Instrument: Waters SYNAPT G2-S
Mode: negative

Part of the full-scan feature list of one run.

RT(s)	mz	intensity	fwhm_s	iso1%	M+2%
501	1157.395	8.6e3	7	63	-
501	585.130	8.1e3	10	-	-
501	469.082	7.7e3	10	-	-
501	1055.451	7.0e3	5	48	-
501	289.075	5.3e3	19	-	-
501	313.109	5.2e3	4	-	-
501	499.166	3.3e3	4	-	-
502	605.196	1.7e4	7	33	-
502	341.124	1.5e4	10	-	-
502	364.098	9.2e3	4	-	-
502	581.158	6.4e3	6	-	-
502	376.144	5.5e3	17	-	-
502	1179.376	4.9e3	6	-	-
502	295.122	4.6e3	10	-	-
502	267.091	4.5e3	5	-	-
502	358.134	3.6e3	5	-	-
502	476.201	3.5e3	6	-	-
503	287.107	2.0e4	9	-	-
503	297.117	1.7e4	9	17	-
503	1053.421	1.5e4	7	57	-
503	508.194	1.0e4	7	-	-
503	1068.375	8.4e3	5	98	-
503	591.187	3.7e3	5	-	-
504	757.300	3.0e4	6	36	-
504	588.251	2.3e4	7	-	-
504	665.248	1.4e4	7	38	-
504	151.075	9.2e3	4	-	-
504	435.162	8.2e3	7	-	-
504	191.074	6.7e3	8	-	-
504	209.118	5.4e3	8	-	-
505	335.117	2.8e4	13	17	-
505	614.230	2.7e4	6	30	-
505	337.133	2.3e4	14	16	-
505	1183.502	2.0e4	5	68	-
505	509.202	1.8e4	10	-	-
505	575.213	1.5e4	11	-	-
505	201.113	1.2e4	6	-	-
505	165.128	1.2e4	8	-	-
505	771.279	1.0e4	8	41	-
505	272.990	8.8e3	6	-	-
505	821.309	7.4e3	4	-	-
505	515.088	7.1e3	11	-	-
505	1149.553	7.0e3	3	-	-
505	793.274	5.8e3	7	-	-
505	307.131	5.6e3	6	-	-
505	1027.459	4.7e3	6	-	-
505	375.203	3.9e3	6	-	-
506	281.139	2.5e4	5	-	-
506	660.345	2.3e4	6	37	-
506	551.262	1.7e4	6	37	-
506	255.160	1.6e4	5	-	-
506	479.265	1.4e4	10	31	-
506	709.287	1.4e4	5	-	-
506	397.061	1.3e4	10	-	-
506	365.234	1.1e4	5	-	-
506	265.057	1.0e4	7	-	-
506	789.323	9.6e3	5	-	-
506	677.298	9.1e3	6	-	-
506	565.183	8.0e3	10	-	-
506	773.235	6.4e3	10	-	-
506	418.061	6.2e3	5	-	-
506	453.214	5.4e3	9	-	-
506	881.433	5.2e3	14	-	-
506	369.228	5.0e3	6	-	-
506	604.282	4.5e3	5	-	-
508	1165.549	2.5e4	8	53	-
508	413.182	2.0e4	7	26	-
508	977.463	1.9e4	5	-	-
508	387.109	1.7e4	5	-	-
508	371.115	1.1e4	6	-	-
508	849.356	1.0e4	5	-	-
508	295.191	1.0e4	5	-	-
508	351.111	8.4e3	24	-	-
508	348.149	8.0e3	6	-	-
508	489.272	8.0e3	5	-	-
508	346.133	7.9e3	8	-	-
508	339.109	7.1e3	5	-	-
508	689.251	5.7e3	6	-	-
508	237.080	5.6e3	26	-	-
508	536.284	5.5e3	6	-	-
508	235.100	5.0e3	9	-	-
508	242.028	4.9e3	5	-	-
508	349.091	4.4e3	31	-	-
509	643.298	3.0e4	6	31	-
509	335.223	2.9e4	6	-	-
509	641.283	1.9e4	6	32	-
509	360.149	1.8e4	13	-	-
509	753.268	1.7e4	7	39	-
509	755.283	1.5e4	6	-	-
509	831.333	1.5e4	7	46	-
509	447.260	1.5e4	6	-	-
509	385.151	1.3e4	8	-	-
509	489.177	1.1e4	9	-	-
509	342.137	1.1e4	8	-	-
509	287.201	9.6e3	6	-	-
509	439.162	8.6e3	8	-	-
509	252.033	8.0e3	6	-	-
509	833.347	7.8e3	5	-	-
509	835.364	7.1e3	8	-	-
509	522.206	6.8e3	7	-	-
509	499.174	6.7e3	4	-	-
509	378.159	6.4e3	8	-	-
509	393.174	5.4e3	7	-	-
509	519.224	5.3e3	8	-	-
509	459.223	4.9e3	11	-	-
509	397.186	4.8e3	17	-	-
509	305.175	4.4e3	11	-	-
509	299.062	4.1e3	13	-	-
509	375.181	4.0e3	6	-	-
509	1028.462	3.3e3	6	-	-
510	301.147	2.8e4	13	22	-
510	343.140	2.6e4	7	-	-
510	447.166	1.9e4	5	-	-
510	384.148	1.8e4	6	-	-
510	1151.535	1.7e4	4	-	-
510	533.201	1.5e4	5	-	-
510	539.250	1.4e4	8	-	-
510	699.272	1.3e4	4	-	-
510	319.191	1.3e4	6	-	-
510	318.099	1.2e4	9	-	-
510	307.086	9.6e3	13	-	-
510	541.265	8.4e3	10	-	-
510	1153.545	7.6e3	4	-	-
510	283.085	7.6e3	13	-	-
510	515.283	7.4e3	21	-	-
510	989.466	6.6e3	6	-	-
510	987.450	6.6e3	4	-	-
510	281.069	6.5e3	9	-	-
510	640.199	5.6e3	28	-	-
510	535.218	5.3e3	5	-	-
510	167.107	5.3e3	6	-	-
510	501.144	4.8e3	7	-	-
510	299.164	4.3e3	6	-	-
510	432.206	4.2e3	14	-	-
510	421.096	4.0e3	4	-	-
510	633.091	3.5e3	11	-	-
511	426.193	3.0e4	9	-	-
511	175.024	2.7e4	23	-	-
511	421.060	2.7e4	7	20	-
511	438.195	2.2e4	5	-	-
511	303.160	2.0e4	8	-	-
511	485.146	1.7e4	4	-	-
511	166.062	1.7e4	6	-	-
511	352.122	1.2e4	6	-	-
511	388.178	1.2e4	10	-	-
511	1185.515	9.9e3	11	62	-
511	443.192	9.7e3	9	-	-
511	415.172	8.9e3	5	-	-
511	507.186	8.9e3	10	-	-
511	775.250	8.3e3	6	-	-
511	529.220	7.4e3	6	-	-
511	487.256	6.7e3	9	-	-
511	181.086	5.8e3	4	-	-
511	467.138	5.6e3	4	-	-
511	543.280	5.1e3	4	-	-
511	1025.476	5.0e3	4	-	-
511	471.224	3.7e3	20	-	-
511	366.103	3.6e3	10	-	-
511	253.144	3.3e3	8	-	-
512	330.178	2.9e4	4	-	-
512	155.107	2.8e4	4	-	-
512	371.134	2.1e4	5	-	-
512	423.165	1.8e4	6	-	-
512	415.233	1.8e4	6	-	-
512	374.164	1.4e4	7	-	-
512	113.023	1.4e4	15	-	-
512	315.160	1.1e4	10	-	-
512	375.165	1.1e4	8	-	-
512	385.184	1.1e4	9	-	-
512	372.147	1.0e4	8	-	-
512	337.202	9.3e3	6	-	-
512	441.177	9.1e3	9	-	-
512	863.371	7.8e3	4	-	-
512	425.121	7.1e3	4	-	-
512	297.170	7.0e3	8	-	-
512	162.022	6.9e3	7	-	-
512	879.416	6.5e3	5	-	-
512	505.172	6.2e3	6	-	-
512	613.151	6.0e3	12	-	-
512	791.248	5.5e3	4	-	-
512	456.205	4.8e3	29	-	-
512	569.160	4.4e3	10	-	-
512	285.170	4.3e3	5	-	-
512	391.140	4.1e3	5	-	-
512	267.159	3.4e3	20	-	-
513	588.249	2.2e4	6	35	-
513	289.038	1.5e4	6	-	-
513	571.222	1.3e4	6	39	-
513	569.209	1.1e4	15	-	-
513	270.080	9.0e3	5	-	-
513	269.012	8.9e3	7	-	-
513	232.994	8.8e3	5	-	-
513	270.008	7.1e3	4	-	-
513	655.260	6.2e3	11	-	-
513	391.197	6.1e3	15	-	-
513	769.261	5.9e3	4	-	-
513	604.284	4.8e3	5	-	-
513	461.147	4.8e3	13	-	-
513	249.115	4.2e3	4	-	-
513	245.082	3.5e3	8	-	-
